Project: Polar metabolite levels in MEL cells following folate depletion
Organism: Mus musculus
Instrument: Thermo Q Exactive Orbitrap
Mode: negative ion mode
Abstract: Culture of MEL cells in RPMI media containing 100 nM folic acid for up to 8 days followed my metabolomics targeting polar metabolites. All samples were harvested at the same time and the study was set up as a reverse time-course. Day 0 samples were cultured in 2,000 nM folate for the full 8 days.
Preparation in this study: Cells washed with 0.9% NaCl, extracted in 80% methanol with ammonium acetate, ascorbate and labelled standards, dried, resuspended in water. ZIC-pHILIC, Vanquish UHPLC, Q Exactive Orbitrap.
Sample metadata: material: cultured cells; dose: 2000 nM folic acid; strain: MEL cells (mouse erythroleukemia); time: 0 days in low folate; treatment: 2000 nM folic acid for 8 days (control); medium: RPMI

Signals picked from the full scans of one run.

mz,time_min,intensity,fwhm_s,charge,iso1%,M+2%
154.967,19.87,2.8e4,13,-,-,-
172.926,19.90,5.4e5,28,-,-,-
196.927,19.90,2.5e5,26,-,-,-
114.981,19.90,2.2e5,35,-,-,-
334.840,19.90,1.5e5,16,-,-,-
520.757,19.90,1.5e5,23,-,-,-
696.629,19.90,1.1e5,16,-,-,-
774.541,19.90,7.4e4,16,-,-,-
660.671,19.90,5.2e4,20,-,-,-
376.812,19.90,5.1e4,22,-,-,-
278.859,19.90,5.0e4,22,-,-,-
620.717,19.90,4.8e4,22,-,-,-
758.567,19.90,4.7e4,10,-,-,-
692.595,19.90,4.3e4,16,-,-,-
233.155,19.90,4.0e4,19,-,-,-
279.856,19.90,3.6e4,17,-,-,-
222.880,19.90,3.3e4,12,-,-,-
262.911,19.90,3.1e4,23,-,-,-
536.731,19.92,3.5e5,20,-,-,-
177.932,19.92,3.1e5,26,-,-,-
614.644,19.92,2.0e5,17,-,-,-
242.896,19.92,2.0e5,23,-,-,-
262.904,19.92,1.9e5,28,-,-,-
378.770,19.92,1.8e5,20,-,-,-
636.626,19.92,1.6e5,16,-,-,-
674.648,19.92,1.6e5,16,-,-,-
568.655,19.92,1.5e5,22,-,-,-
652.599,19.92,1.2e5,17,-,-,-
440.772,19.92,1.2e5,17,-,-,-
115.976,19.92,1.1e5,22,-,-,-
750.561,19.92,1.1e5,13,-,-,-
554.679,19.92,1.0e5,19,-,-,-
772.542,19.92,9.6e4,19,-,-,-
570.652,19.92,9.6e4,10,-,-,-
252.893,19.92,8.8e4,26,-,-,-
874.497,19.92,8.3e4,13,-,-,-
894.481,19.92,8.1e4,19,-,-,-
418.764,19.92,7.8e4,20,-,-,-
240.864,19.92,7.6e4,23,-,-,-
498.775,19.92,7.6e4,20,-,-,-
